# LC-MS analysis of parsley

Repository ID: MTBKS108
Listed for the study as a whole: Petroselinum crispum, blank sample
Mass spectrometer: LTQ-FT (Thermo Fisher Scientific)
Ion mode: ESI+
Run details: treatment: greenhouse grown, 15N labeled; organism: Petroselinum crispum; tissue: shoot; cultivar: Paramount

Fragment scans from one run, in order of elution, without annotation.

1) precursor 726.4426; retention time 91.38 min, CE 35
529.3319   100%
511.5238   59%
708.8561   56%
461.3773   28%
547.4965   28%
691.2930   24%
560.2098   21%
297.2115   21%
695.3054   20%
655.2942   19%

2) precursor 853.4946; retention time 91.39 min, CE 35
807.4054   100%
775.3272   98%
691.3726   74%
283.1564   66%
518.9890   65%
821.5578   56%
529.6569   54%
575.4277   49%
690.1533   47%
555.4253   43%

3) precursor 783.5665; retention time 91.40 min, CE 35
766.1855   100%
766.8723   73%
748.9406   53%
463.2346   44%
563.4779   42%
730.3882   35%
531.0039   35%
504.5697   30%
717.4698   29%
442.4753   29%

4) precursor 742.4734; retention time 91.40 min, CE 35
725.3194   100%
546.4971   74%
545.4822   59%
611.4003   44%
571.3760   39%
328.7226   32%
683.2971   31%
641.4699   28%
387.2706   28%
655.6439   27%

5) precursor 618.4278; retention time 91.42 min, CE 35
582.3781   100%
600.5405   57%
490.3968   19%
383.2479   19%
567.4918   15%
233.1326   14%
414.3789   14%
427.0631   14%
270.0250   13%
549.4515   13%

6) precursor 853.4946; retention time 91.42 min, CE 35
465.4009   100%
535.5209   83%
547.1873   79%
835.2709   67%
455.1223   48%
717.2609   47%
661.3894   46%
475.3576   46%
499.4739   43%
805.3815   41%

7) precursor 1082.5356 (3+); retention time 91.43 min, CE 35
1000.6339   100%
943.7618   95%
685.3497   92%
765.1265   88%
1359.6146   80%
1008.2775   67%
1370.7869   67%
781.0343   65%
1018.9812   63%
1373.4453   57%

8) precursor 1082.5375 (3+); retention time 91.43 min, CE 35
894.1439   100%
1041.3101   66%
964.4598   56%
1485.2941   54%
1001.2861   42%
1226.4250   42%
1458.9435   41%
1113.1890   38%
806.7875   36%
1349.5004   33%

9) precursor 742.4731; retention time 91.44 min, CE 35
725.5997   100%
546.7557   49%
577.3765   45%
336.1815   40%
723.0418   39%
561.6775   36%
583.4107   34%
724.9205   33%
615.2515   33%
491.1630   32%

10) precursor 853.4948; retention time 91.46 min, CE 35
471.3748   100%
673.5159   89%
640.9720   81%
635.1186   72%
809.4332   71%
497.5771   63%
287.1350   60%
603.6823   60%
691.5988   50%
372.3772   48%

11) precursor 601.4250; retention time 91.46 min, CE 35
583.3062   100%
541.3034   85%
542.5317   40%
565.4996   30%
543.3732   24%
558.4185   21%
571.3292   18%
379.3011   18%
411.3388   16%
365.4179   11%

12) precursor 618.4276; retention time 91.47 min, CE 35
601.3013   100%
583.5283   58%
415.3602   31%
477.3041   29%
414.1369   21%
565.3976   19%
430.3852   18%
458.3505   16%
233.0565   14%
247.1163   13%

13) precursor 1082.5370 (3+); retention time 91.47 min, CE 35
1233.6799   100%
1305.5328   63%
1103.1366   59%
1041.4979   54%
1064.7896   45%
1038.7892   43%
1558.2903   41%
1360.7572   39%
1271.8955   37%
968.9375   37%

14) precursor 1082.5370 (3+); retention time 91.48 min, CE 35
780.8077   100%
1484.6074   97%
1104.6067   66%
1420.5819   59%
926.3236   55%
969.6885   51%
1023.4220   32%
1040.8254   32%
685.3937   30%
352.3457   29%

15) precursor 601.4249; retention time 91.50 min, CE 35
583.3007   100%
541.3943   43%
565.3340   23%
542.3019   16%
411.3837   13%
558.4860   12%
555.4189   12%
509.0660   9%
418.9767   9%
503.3568   9%

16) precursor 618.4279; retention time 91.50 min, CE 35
601.4726   100%
583.3707   65%
415.2103   38%
477.3887   30%
414.4584   25%
222.1824   25%
491.1639   24%
561.3414   23%
197.1140   17%
358.3453   17%

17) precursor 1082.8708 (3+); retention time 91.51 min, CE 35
1419.7604   100%
1271.9514   82%
1375.2566   57%
780.3788   46%
940.5165   46%
1006.8374   41%
646.2969   40%
1041.2483   39%
629.9951   38%
1064.0760   29%

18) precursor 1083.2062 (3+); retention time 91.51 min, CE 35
1269.5917   100%
1457.9269   68%
1233.5398   62%
1370.8300   59%
1000.3007   44%
1519.1400   44%
1042.5665   43%
1105.0857   39%
892.9720   38%
792.6508   38%

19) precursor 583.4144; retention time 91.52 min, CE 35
565.3346   100%
547.5861   14%
491.2744   13%
525.3960   11%
199.1841   6%
361.1284   6%
375.3213   6%
411.3599   6%
564.5595   5%
297.1200   5%

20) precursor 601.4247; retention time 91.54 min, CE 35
583.4380   100%
565.2570   24%
541.5749   16%
411.2168   13%
542.3362   12%
509.3074   11%
543.2680   9%
257.1092   8%
571.1386   7%
491.4602   7%

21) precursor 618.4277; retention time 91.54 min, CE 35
601.4689   100%
583.4490   96%
458.3517   34%
234.2252   30%
491.1198   27%
255.0830   27%
568.4112   26%
273.2721   23%
299.1834   23%
477.4166   22%

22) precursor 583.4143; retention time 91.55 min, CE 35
565.3831   100%
491.4208   13%
547.2895   10%
509.3853   9%
483.4154   8%
221.1728   7%
415.3162   6%
349.1733   6%
525.3594   6%
503.1901   5%

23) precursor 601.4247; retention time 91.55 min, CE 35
584.3787   100%
566.4388   43%
542.5125   30%
585.2615   14%
237.2464   12%
544.4876   12%
411.9136   11%
239.1274   10%
453.4344   10%
416.3329   9%

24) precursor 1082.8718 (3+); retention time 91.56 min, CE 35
1558.4104   100%
844.5328   90%
1269.3896   76%
1233.2262   65%
1528.0458   57%
1359.3387   55%
934.3815   53%
1369.8744   52%
1009.5378   50%
1046.2412   49%

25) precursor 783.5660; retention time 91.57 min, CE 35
765.1832   100%
723.7885   41%
405.2199   36%
623.5300   32%
577.5626   28%
503.3892   27%
745.3675   23%
445.2875   22%
510.4770   17%
587.3135   17%

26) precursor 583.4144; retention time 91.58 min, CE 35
565.5081   100%
564.8848   28%
547.5084   19%
491.4886   16%
483.2708   15%
221.1347   14%
425.3603   9%
375.4030   9%
233.2716   9%
415.2407   7%

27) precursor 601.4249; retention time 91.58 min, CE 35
584.2363   100%
566.5292   27%
394.2407   18%
542.3481   18%
535.4891   15%
585.1777   13%
225.2812   12%
411.6575   11%
514.2081   10%
221.2183   9%

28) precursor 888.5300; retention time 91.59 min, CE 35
530.5189   100%
531.5975   65%
458.8498   45%
675.3685   44%
674.4855   41%
854.5086   39%
846.2358   27%
787.5989   23%
872.1443   23%
593.4005   22%

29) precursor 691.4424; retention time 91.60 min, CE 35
673.4106   100%
529.5256   44%
655.5467   40%
631.0196   31%
337.2734   18%
637.5313   18%
528.7448   17%
411.1710   17%
417.3191   15%
339.2895   11%

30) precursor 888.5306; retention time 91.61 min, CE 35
529.4709   100%
673.4582   64%
655.5067   10%
691.3675   8%
437.2527   6%
335.1770   6%
637.5620   6%
853.0486   6%
632.3234   5%
631.3257   5%

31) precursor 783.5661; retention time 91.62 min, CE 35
765.0855   100%
521.4654   71%
722.8599   44%
503.3600   42%
651.1864   41%
653.3028   29%
656.5120   29%
370.9362   27%
508.2117   25%
609.3707   25%

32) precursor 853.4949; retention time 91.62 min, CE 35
403.4357   100%
657.7169   76%
609.3736   62%
418.0464   56%
694.7468   55%
503.1998   47%
575.2783   42%
721.5433   40%
480.4567   39%
808.6533   37%

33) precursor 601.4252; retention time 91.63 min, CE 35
584.5086   100%
566.4128   71%
412.3340   27%
542.3233   21%
318.3606   17%
583.8755   15%
559.3503   15%
411.3497   15%
221.1253   15%
552.9837   15%

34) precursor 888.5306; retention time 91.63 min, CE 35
530.7871   100%
675.5008   49%
871.6019   43%
529.6398   27%
571.0071   26%
829.7936   22%
872.5855   21%
678.9060   19%
853.2729   18%
511.5433   16%

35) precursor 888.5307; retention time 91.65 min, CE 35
529.4472   100%
673.2955   58%
691.4771   10%
655.3209   9%
659.3963   6%
547.7454   5%
631.3618   5%
437.4430   5%
632.2861   5%
511.4197   4%

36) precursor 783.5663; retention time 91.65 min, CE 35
503.3780   100%
521.4308   49%
765.5348   44%
481.1973   39%
633.1139   31%
445.3343   25%
723.5266   22%
440.4244   20%
254.9532   17%
393.3322   17%

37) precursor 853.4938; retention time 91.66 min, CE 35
692.0056   100%
608.4992   85%
794.9240   66%
291.3406   61%
819.1351   58%
784.9936   50%
648.0976   41%
313.0437   40%
626.4091   38%
656.2399   37%

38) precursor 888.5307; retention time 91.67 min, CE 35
531.3498   100%
530.4179   59%
693.2560   37%
798.0259   36%
675.2974   35%
529.5416   31%
673.5772   31%
837.2480   26%
872.4838   23%
255.2778   22%

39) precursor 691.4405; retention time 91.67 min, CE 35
673.5690   100%
631.2961   53%
672.9464   44%
529.5023   42%
655.2333   17%
527.4063   15%
603.3461   15%
369.2567   13%
547.3868   13%
599.2203   13%

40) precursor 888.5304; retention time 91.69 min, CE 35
529.4235   100%
673.3690   64%
691.3961   12%
511.4358   10%
655.5593   9%
547.2179   8%
335.3343   6%
631.3859   6%
726.7532   5%
834.8257   4%

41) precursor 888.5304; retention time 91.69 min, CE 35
530.3188   100%
674.3986   61%
529.4910   58%
871.6655   15%
656.3046   15%
691.6476   15%
597.6003   14%
611.3288   10%
633.5374   10%
692.3445   9%

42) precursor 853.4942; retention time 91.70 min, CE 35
564.2899   100%
609.9343   98%
449.3771   87%
674.4961   85%
622.5235   75%
554.8286   58%
431.5301   52%
768.6985   47%
776.4135   43%
380.2317   41%

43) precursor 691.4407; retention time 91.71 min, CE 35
529.5518   100%
673.5179   81%
547.3754   66%
655.3698   60%
631.0551   41%
672.9082   32%
613.5805   25%
503.4781   20%
318.9064   19%
571.4644   18%

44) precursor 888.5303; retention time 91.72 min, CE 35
530.4143   100%
529.5434   83%
673.9352   51%
707.1479   36%
692.2856   30%
605.7978   27%
371.2122   25%
633.2522   19%
335.3657   16%
808.2691   14%

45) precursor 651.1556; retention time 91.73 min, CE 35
271.0220   100%
519.0916   60%
565.0870   6%
433.1088   5%
475.1237   3%
633.4136   3%
403.1868   2%

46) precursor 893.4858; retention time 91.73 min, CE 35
681.4241   100%
615.3539   39%
731.4754   11%
682.4980   5%
519.2987   4%
453.2224   4%

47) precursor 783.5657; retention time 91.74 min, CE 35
309.3186   100%
537.4465   56%
767.0463   52%
766.3291   51%
768.1763   45%
410.1535   44%
522.3049   36%
585.2469   34%
723.9165   33%
508.1082   32%

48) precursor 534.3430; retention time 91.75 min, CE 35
516.4192   100%
517.1370   67%
296.0607   42%
283.3123   35%
449.2283   26%
330.0769   24%
515.5912   24%
430.1798   23%
281.2584   22%
484.3580   19%

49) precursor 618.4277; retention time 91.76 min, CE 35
582.3541   100%
600.3950   70%
383.2625   42%
225.0561   38%
490.2392   35%
255.2324   35%
414.4057   31%
221.1126   30%
564.4233   26%
413.7604   24%

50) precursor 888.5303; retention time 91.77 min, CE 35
530.4693   100%
674.3335   69%
529.5143   69%
548.6223   24%
673.4214   18%
707.1039   15%
639.5865   14%
745.2642   12%
417.2789   11%
835.4489   10%

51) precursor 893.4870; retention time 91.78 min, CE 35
681.3460   100%
615.2940   41%
731.5618   11%
682.4241   5%
519.4006   4%
453.3138   3%
616.3155   2%

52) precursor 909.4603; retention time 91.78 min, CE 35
697.4111   100%
631.2141   20%
521.2990   11%
739.0533   6%
628.4702   5%
851.9453   5%
747.4474   5%
549.4060   4%
573.8340   4%
445.6711   3%

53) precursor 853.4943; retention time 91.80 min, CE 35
301.1601   100%
835.1336   81%
655.8730   79%
463.4358   76%
811.1007   62%
445.4237   61%
529.6072   61%
749.3514   60%
547.2971   59%
753.5278   52%

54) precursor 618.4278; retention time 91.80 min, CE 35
582.3831   100%
600.2996   66%
414.3159   36%
255.2534   34%
233.2418   29%
225.1431   28%
428.3034   26%
567.4169   26%
490.3677   21%
223.1133   21%

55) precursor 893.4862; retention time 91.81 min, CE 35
681.4174   100%
615.3368   35%
731.4626   12%
682.5499   5%
519.3494   5%
453.1755   3%
616.3818   2%

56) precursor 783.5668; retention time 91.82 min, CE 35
767.3387   100%
504.0063   52%
765.8100   52%
552.1089   46%
721.0504   45%
639.8510   39%
474.3226   35%
742.1771   34%
654.1220   28%
528.5916   28%

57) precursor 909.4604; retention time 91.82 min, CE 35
697.4380   100%
631.3966   42%
747.4531   15%
735.7748   10%
891.1996   8%
849.7403   6%
632.6973   5%
643.3298   4%
328.1828   4%
881.6467   4%

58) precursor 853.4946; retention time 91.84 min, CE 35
649.1866   100%
691.4308   92%
656.3808   78%
767.4645   77%
817.5513   77%
751.7918   67%
835.5722   60%
375.1805   60%
750.0120   60%
679.7082   52%

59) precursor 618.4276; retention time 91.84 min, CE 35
582.4449   100%
600.3763   58%
383.3049   37%
233.1814   30%
427.4020   29%
428.3264   26%
281.0859   25%
490.4117   24%
399.3130   23%
526.4772   17%

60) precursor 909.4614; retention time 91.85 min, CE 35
697.3211   100%
631.2026   66%
891.4489   17%
707.4210   6%
495.1052   4%
335.3021   4%
456.9783   4%
711.5125   4%
700.2717   3%
265.2661   3%

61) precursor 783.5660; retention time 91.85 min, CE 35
767.1541   100%
504.6804   57%
766.1010   54%
702.9852   44%
479.2796   32%
577.7326   32%
437.9995   31%
767.7669   30%
262.2116   29%
369.0713   27%

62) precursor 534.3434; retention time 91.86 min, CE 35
516.4634   100%
329.2242   35%
463.4057   25%
473.9086   23%
491.6713   23%
518.9108   22%
280.9050   21%
504.0150   21%
517.3301   19%
443.0810   18%

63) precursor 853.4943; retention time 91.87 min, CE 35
749.0625   100%
661.2084   86%
835.3505   83%
646.1730   69%
341.4053   68%
447.4600   64%
433.3220   60%
691.2415   58%
529.0696   44%
765.5003   43%

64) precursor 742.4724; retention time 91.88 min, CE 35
545.3840   100%
527.5512   36%
724.5812   26%
706.9046   26%
705.9217   26%
387.2792   25%
360.3693   22%
725.3491   21%
386.4207   20%
488.2894   19%

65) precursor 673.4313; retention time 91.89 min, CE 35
655.4571   100%
637.4476   52%
443.3197   29%
395.3491   25%
461.3454   23%
369.3289   19%
387.3079   18%
619.4633   17%
351.4154   14%
269.2785   12%

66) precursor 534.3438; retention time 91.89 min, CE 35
516.4816   100%
491.1978   25%
428.5178   21%
417.1036   20%
386.0421   20%
474.8014   20%
226.1165   16%
293.0429   16%
278.9402   14%
354.3201   12%

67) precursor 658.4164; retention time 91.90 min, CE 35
461.4073   100%
479.3980   29%
335.3328   18%
641.0941   13%
443.2549   10%
605.2720   8%
639.9527   6%
247.2108   5%
201.1693   4%
454.3626   4%

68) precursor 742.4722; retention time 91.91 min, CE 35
527.3406   100%
545.3353   65%
706.6566   53%
689.5441   32%
695.7062   31%
558.0893   25%
513.2008   24%
578.2086   21%
306.2648   21%
563.3439   21%

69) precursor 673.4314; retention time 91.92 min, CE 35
655.3362   100%
637.4180   44%
461.2821   35%
369.2551   26%
395.3488   20%
443.2286   19%
587.2810   17%
619.3056   16%
656.3846   12%
293.1372   11%

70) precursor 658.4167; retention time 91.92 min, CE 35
461.3376   100%
479.2806   29%
640.4757   14%
443.3112   12%
335.3479   11%
626.2491   6%
201.1042   5%
641.2991   4%
638.9897   4%
628.4276   4%

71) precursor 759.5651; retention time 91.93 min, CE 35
559.4468   100%
741.2537   92%
715.5909   64%
428.3141   57%
512.5806   54%
629.3116   47%
443.0984   42%
635.5847   38%
579.5156   37%
671.5309   36%

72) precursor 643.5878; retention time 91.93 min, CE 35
625.4872   100%
584.4050   53%
297.1299   44%
279.1406   38%
624.2338   38%
626.6276   37%
555.5425   28%
439.0547   26%
325.1632   24%
581.3757   23%

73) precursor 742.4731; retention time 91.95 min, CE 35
545.3117   100%
527.3506   44%
549.5472   17%
723.4350   17%
647.7275   17%
574.8135   16%
724.6260   15%
682.4514   15%
474.3783   13%
384.0553   13%

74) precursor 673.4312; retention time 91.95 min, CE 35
655.4229   100%
637.4717   67%
461.2693   34%
443.4130   22%
335.2568   21%
369.3914   21%
387.2754   19%
425.3701   18%
629.2628   18%
619.5923   15%

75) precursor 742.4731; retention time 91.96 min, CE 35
546.4450   100%
725.3421   99%
528.4113   67%
683.2241   39%
327.2840   39%
696.9632   37%
690.3942   33%
545.3710   30%
458.4126   29%
561.5591   29%

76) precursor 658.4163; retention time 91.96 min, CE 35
461.3812   100%
479.3724   37%
335.3300   13%
640.3951   10%
443.3655   10%
605.2811   8%
623.1172   6%
599.4592   4%
638.9156   3%
598.8090   3%

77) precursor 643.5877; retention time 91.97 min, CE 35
625.3716   100%
626.2652   43%
584.3527   33%
456.5167   30%
411.7854   19%
420.8962   17%
543.2390   17%
295.3586   16%
501.1233   15%
597.4480   15%

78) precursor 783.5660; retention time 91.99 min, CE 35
503.3123   100%
521.3536   66%
765.3604   63%
593.3274   31%
711.3985   30%
621.3408   20%
419.7264   19%
725.6577   19%
753.8013   18%
687.3138   18%

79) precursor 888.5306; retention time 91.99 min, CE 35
675.4069   100%
872.3338   91%
531.4736   91%
559.3973   85%
530.4722   80%
532.5267   61%
529.2756   55%
313.8777   46%
539.6383   39%
512.5247   36%

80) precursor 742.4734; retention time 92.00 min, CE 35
546.1644   100%
499.3879   81%
489.9557   67%
528.4692   64%
527.5331   63%
725.4603   60%
685.9327   60%
370.9070   57%
537.2293   57%
683.3509   55%

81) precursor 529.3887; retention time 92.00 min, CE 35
511.3486   100%
437.3729   61%
455.4544   19%
473.3304   17%
195.2195   16%
395.2846   15%
493.4847   14%
419.3985   11%
261.0304   9%
475.5093   8%

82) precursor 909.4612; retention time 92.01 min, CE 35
632.4355   100%
698.4030   82%
631.3828   43%
515.5402   31%
740.7831   23%
697.3779   22%
893.1653   17%
879.3138   13%
620.3163   13%
882.5198   12%

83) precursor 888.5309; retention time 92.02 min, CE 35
529.3924   100%
673.3992   73%
637.5323   9%
852.3439   9%
511.5700   6%
691.3821   5%
437.3476   5%
834.6265   4%
655.5449   4%
547.5505   3%

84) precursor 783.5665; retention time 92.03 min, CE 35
521.3035   100%
503.4155   63%
765.5061   57%
737.9222   29%
764.3680   28%
723.5833   24%
593.3043   24%
598.2369   23%
747.3626   22%
768.0317   20%

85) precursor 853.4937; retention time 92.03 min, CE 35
837.4644   100%
648.8983   40%
797.6104   38%
686.5001   35%
768.5892   34%
439.4879   31%
662.5895   30%
796.1736   27%
469.3373   25%
529.2285   23%

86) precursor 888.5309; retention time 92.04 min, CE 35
675.4809   100%
529.3473   56%
837.4070   33%
459.4304   30%
531.3876   26%
335.1432   24%
530.3995   24%
693.3192   21%
728.5257   20%
674.4295   19%

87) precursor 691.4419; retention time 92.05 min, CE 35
673.3307   100%
529.3044   43%
655.5724   29%
631.2637   21%
637.4500   14%
413.3542   12%
599.2435   11%
267.2059   8%
463.0376   8%
502.8796   7%

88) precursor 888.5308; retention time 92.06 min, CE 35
529.4803   100%
673.4102   63%
691.2075   20%
511.3917   12%
655.5946   7%
335.2612   6%
852.4131   5%
437.4651   3%
637.6124   3%
626.8658   3%

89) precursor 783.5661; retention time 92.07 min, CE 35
503.5323   100%
593.0207   45%
723.1810   43%
765.5044   43%
521.2921   43%
632.9362   35%
679.8113   32%
551.6513   31%
695.3929   23%
703.6205   22%

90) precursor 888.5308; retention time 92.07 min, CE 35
531.4046   100%
675.3696   70%
674.4368   35%
693.6980   33%
511.5970   25%
718.3977   24%
856.4149   20%
529.1040   18%
379.2312   18%
574.9467   15%

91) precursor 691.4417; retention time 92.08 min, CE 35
673.1943   100%
529.4353   55%
547.4359   46%
631.3401   40%
655.3359   36%
269.0656   25%
599.3854   23%
637.4511   23%
267.2472   20%
493.5682   18%

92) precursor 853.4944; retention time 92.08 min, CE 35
835.9470   100%
702.1595   98%
797.6743   88%
819.6263   63%
664.5280   57%
650.9965   54%
837.2387   52%
792.4348   51%
599.5074   43%
726.7122   34%

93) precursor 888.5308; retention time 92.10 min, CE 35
529.4460   100%
673.3677   59%
691.2495   13%
655.4543   10%
835.1042   10%
511.4617   6%
637.4149   5%
335.2545   4%
455.4043   4%
870.5358   3%

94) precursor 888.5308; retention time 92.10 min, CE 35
530.4854   100%
674.4254   67%
529.4270   41%
655.7629   33%
474.4716   24%
512.5295   20%
836.2819   18%
661.5286   17%
469.4216   16%
672.0080   15%

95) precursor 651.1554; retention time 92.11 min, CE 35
271.0785   100%
519.0806   58%
433.0762   5%
475.1526   3%
565.1896   3%
403.0483   2%
633.1196   2%
501.0633   2%

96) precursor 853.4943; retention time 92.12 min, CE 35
836.9119   100%
494.3513   58%
642.1472   42%
511.7714   40%
499.2587   38%
405.3070   34%
657.6371   31%
557.3460   28%
420.4536   27%
722.6617   27%

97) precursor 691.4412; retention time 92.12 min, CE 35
673.3889   100%
529.4210   39%
655.3550   38%
631.2329   22%
547.5346   18%
599.3694   16%
505.3633   15%
337.1908   12%
491.3768   11%
637.4575   11%

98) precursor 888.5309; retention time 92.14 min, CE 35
530.5262   100%
674.5571   51%
673.9019   47%
871.2587   29%
388.3144   22%
529.5547   20%
797.2626   18%
706.8679   18%
269.1647   16%
853.8953   16%

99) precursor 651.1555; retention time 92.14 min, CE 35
271.0927   100%
519.0958   57%
433.0723   6%
565.0065   6%
475.0665   4%
632.8046   3%

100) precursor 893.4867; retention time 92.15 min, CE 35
615.3195   100%
681.3731   92%
731.4059   15%
453.3040   8%
616.3863   7%
682.3292   6%
519.3665   4%
347.0671   2%
405.1407   2%

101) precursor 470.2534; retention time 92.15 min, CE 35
354.2033   100%
369.4164   99%
244.9884   60%
388.0729   51%
227.1342   49%
421.0163   44%
412.0457   41%
406.2276   38%
395.3526   37%
451.3465   36%

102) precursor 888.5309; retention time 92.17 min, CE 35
674.3384   100%
530.4074   97%
529.3547   46%
853.8750   26%
581.5236   22%
813.2283   19%
659.2080   15%
539.1176   15%
645.3161   14%
548.4280   12%

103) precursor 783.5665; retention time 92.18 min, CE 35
766.2828   100%
594.2866   87%
767.3735   77%
523.4460   60%
668.4079   47%
593.5518   44%
504.3951   41%
723.8698   36%
546.9481   36%
524.3563   34%

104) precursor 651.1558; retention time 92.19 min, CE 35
271.0587   100%
519.1795   59%
433.1977   6%
564.9688   6%
475.0371   3%
403.2023   2%

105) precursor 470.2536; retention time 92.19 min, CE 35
451.9414   100%
396.1411   46%
453.0080   43%
440.4189   41%
317.1658   37%
296.0412   36%
420.6956   33%
407.2776   32%
438.2245   30%
326.2485   26%

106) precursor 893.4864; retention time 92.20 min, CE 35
615.2819   100%
681.3826   66%
731.3923   11%
453.3584   8%
616.3997   6%
682.4455   5%
519.4225   3%

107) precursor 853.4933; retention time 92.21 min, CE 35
835.4894   100%
326.1910   65%
621.5164   61%
751.6536   50%
558.4192   42%
685.3058   41%
700.2021   32%
677.3492   31%
752.7764   31%
300.2841   27%

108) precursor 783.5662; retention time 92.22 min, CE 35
740.1526   100%
595.0309   87%
503.4453   81%
485.5547   75%
568.6096   73%
522.3840   69%
556.1362   63%
651.6771   61%
373.3354   58%
521.4876   58%

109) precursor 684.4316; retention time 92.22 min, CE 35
487.4297   100%
648.8131   28%
666.3450   22%
505.2259   22%
667.1937   10%
307.3398   9%
631.5180   8%
602.7936   6%
477.0934   5%
635.5120   5%

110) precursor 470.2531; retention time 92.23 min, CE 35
452.2782   100%
421.1911   54%
425.1133   36%
428.7927   20%
410.3323   17%
461.0845   17%
295.0797   16%
423.4886   16%
399.3254   12%
381.3566   12%

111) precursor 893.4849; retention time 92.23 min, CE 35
615.3268   100%
681.4070   58%
731.4189   11%
453.3331   7%
616.4731   4%
682.3007   4%
519.3854   4%
405.2464   3%

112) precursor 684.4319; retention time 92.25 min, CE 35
487.3566   100%
505.3387   20%
648.8881   18%
666.1988   18%
667.1036   12%
254.8577   11%
307.1075   10%
395.4420   7%
649.5003   5%
563.8424   5%

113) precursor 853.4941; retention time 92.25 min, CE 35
691.5110   100%
534.9988   31%
795.5316   28%
503.1983   25%
835.3599   24%
593.4506   24%
791.7036   24%
560.5423   23%
504.2899   19%
616.4790   18%

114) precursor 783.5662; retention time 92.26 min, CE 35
766.6481   100%
422.1606   82%
738.4760   52%
754.5934   49%
723.2778   45%
562.3453   44%
546.6478   43%
309.0305   41%
521.2733   39%
281.1136   38%

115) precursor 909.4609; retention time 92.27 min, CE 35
631.3796   100%
697.3510   51%
283.3018   8%
849.1920   8%
727.6259   8%
777.3874   6%
731.3291   5%
761.5228   5%
825.2399   5%
894.1675   4%

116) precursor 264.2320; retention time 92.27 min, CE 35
205.1392   100%
123.0689   38%
246.1011   31%
149.1142   13%
206.2015   11%
248.9755   10%
134.9214   4%
180.2299   4%
189.0465   4%
218.2274   4%

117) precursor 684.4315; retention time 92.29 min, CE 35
487.4393   100%
505.1810   29%
648.6289   22%
666.0430   14%
649.2380   13%
666.8707   8%
503.5772   7%
555.3359   6%
255.1974   5%
598.4354   5%

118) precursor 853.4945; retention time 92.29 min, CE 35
835.1821   100%
793.3428   88%
547.3467   79%
451.3158   74%
691.6201   74%
639.0024   71%
809.5209   54%
563.5245   51%
697.3687   51%
549.0572   50%
